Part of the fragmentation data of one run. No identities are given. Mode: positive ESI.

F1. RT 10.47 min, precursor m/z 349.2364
| m/z | rel. int. |
|---|---|
| 89.0599 | 1 |
| 90.9768 | 1 |
| 121.1015 | 1 |
| 123.0802 | 1 |
| 133.0859 | 1 |
| 268.8364 | 1 |
| 291.1921 | 1 |
| 291.2267 | 1 |
| 309.1808 | 1 |
| 349.2347 | 100 |

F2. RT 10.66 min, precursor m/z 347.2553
| m/z | rel. int. |
|---|---|
| 90.9767 | 2 |
| 174.1277 | 1 |
| 347.2554 | 100 |

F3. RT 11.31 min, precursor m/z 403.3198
| m/z | rel. int. |
|---|---|
| 90.9768 | 12 |
| 105.0334 | 1 |
| 107.9665 | 1 |
| 129.9880 | 1 |
| 148.0757 | 9 |
| 149.0790 | 1 |
| 157.8071 | 1 |
| 158.9642 | 8 |
| 165.1029 | 3 |
| 182.9657 | 1 |
| 226.9511 | 4 |
| 240.9558 | 1 |
| 281.2950 | 1 |
| 347.1833 | 1 |
| 357.9070 | 1 |
| 358.3064 | 1 |
| 363.2913 | 1 |
| 403.3195 | 100 |

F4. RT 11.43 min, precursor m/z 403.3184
| m/z | rel. int. |
|---|---|
| 90.9767 | 12 |
| 94.9617 | 1 |
| 107.9670 | 5 |
| 111.1174 | 1 |
| 129.0182 | 2 |
| 158.9639 | 5 |
| 217.1375 | 1 |
| 226.9523 | 2 |
| 362.3114 | 3 |
| 363.0801 | 1 |
| 403.3194 | 100 |

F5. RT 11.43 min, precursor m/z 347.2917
| m/z | rel. int. |
|---|---|
| 91.9263 | 2 |
| 109.0414 | 7 |
| 122.0417 | 1 |
| 134.9220 | 1 |
| 139.9225 | 1 |
| 212.8868 | 2 |
| 334.2995 | 1 |
| 336.3640 | 2 |
| 347.2922 | 100 |

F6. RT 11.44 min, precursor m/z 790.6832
| m/z | rel. int. |
|---|---|
| 79.9833 | 2 |
| 107.9673 | 5 |
| 158.9642 | 2 |
| 175.8563 | 2 |
| 321.1345 | 2 |
| 339.2887 | 2 |
| 384.8482 | 2 |
| 511.4238 | 45 |
| 512.4263 | 19 |
| 611.3768 | 3 |
| 693.4747 | 34 |
| 694.4789 | 19 |
| 790.6806 | 100 |

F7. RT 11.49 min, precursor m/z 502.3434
| m/z | rel. int. |
|---|---|
| 90.9766 | 26 |
| 107.9671 | 6 |
| 129.9877 | 27 |
| 133.1016 | 4 |
| 158.9643 | 15 |
| 162.9982 | 43 |
| 184.8884 | 5 |
| 226.9502 | 4 |
| 230.9848 | 22 |
| 298.9732 | 8 |
| 345.1607 | 28 |
| 361.1809 | 6 |
| 375.2465 | 5 |
| 401.2236 | 100 |
| 402.2248 | 34 |
| 413.0409 | 7 |
| 445.3665 | 6 |
| 457.2856 | 53 |
| 458.2890 | 26 |

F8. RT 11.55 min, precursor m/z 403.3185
| m/z | rel. int. |
|---|---|
| 90.9767 | 13 |
| 107.9668 | 1 |
| 111.1079 | 1 |
| 111.1165 | 1 |
| 126.0556 | 1 |
| 129.9870 | 1 |
| 152.1122 | 1 |
| 158.9639 | 7 |
| 166.7990 | 1 |
| 226.9519 | 3 |
| 243.8973 | 1 |
| 336.6540 | 1 |
| 355.0385 | 1 |
| 362.3111 | 1 |
| 403.3184 | 100 |

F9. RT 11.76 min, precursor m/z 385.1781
| m/z | rel. int. |
|---|---|
| 75.1091 | 3 |
| 90.9768 | 6 |
| 101.1033 | 3 |
| 107.9670 | 25 |
| 121.1012 | 3 |
| 147.0146 | 4 |
| 175.9537 | 3 |
| 181.9492 | 5 |
| 233.2260 | 3 |
| 324.3257 | 6 |
| 385.1794 | 100 |

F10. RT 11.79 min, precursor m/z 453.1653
| m/z | rel. int. |
|---|---|
| 80.9481 | 9 |
| 90.9766 | 11 |
| 158.9642 | 4 |
| 181.9492 | 4 |
| 216.9225 | 5 |
| 371.1633 | 15 |
| 372.1663 | 5 |
| 385.1786 | 100 |
| 386.1818 | 30 |
| 413.2098 | 4 |
| 413.2656 | 8 |

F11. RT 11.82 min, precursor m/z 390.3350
| m/z | rel. int. |
|---|---|
| 90.9767 | 1 |
| 91.9242 | 1 |
| 95.0855 | 1 |
| 108.0719 | 1 |
| 129.9877 | 3 |
| 147.1173 | 1 |
| 149.0235 | 23 |
| 167.0336 | 2 |
| 171.8243 | 1 |
| 185.8885 | 1 |
| 233.8334 | 1 |
| 245.8718 | 1 |
| 267.7124 | 1 |
| 304.8952 | 1 |
| 360.3277 | 1 |
| 390.3350 | 100 |

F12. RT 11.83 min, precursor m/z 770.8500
| m/z | rel. int. |
|---|---|
| 90.9767 | 39 |
| 158.9642 | 50 |
| 226.9517 | 100 |
| 227.9553 | 5 |
| 294.9381 | 5 |
| 362.9268 | 25 |
| 430.9121 | 11 |

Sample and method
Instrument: Q Exactive
Run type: blank
Method: positive mode
Project: Marine DOM Hawaii K-Bay Survey
Repository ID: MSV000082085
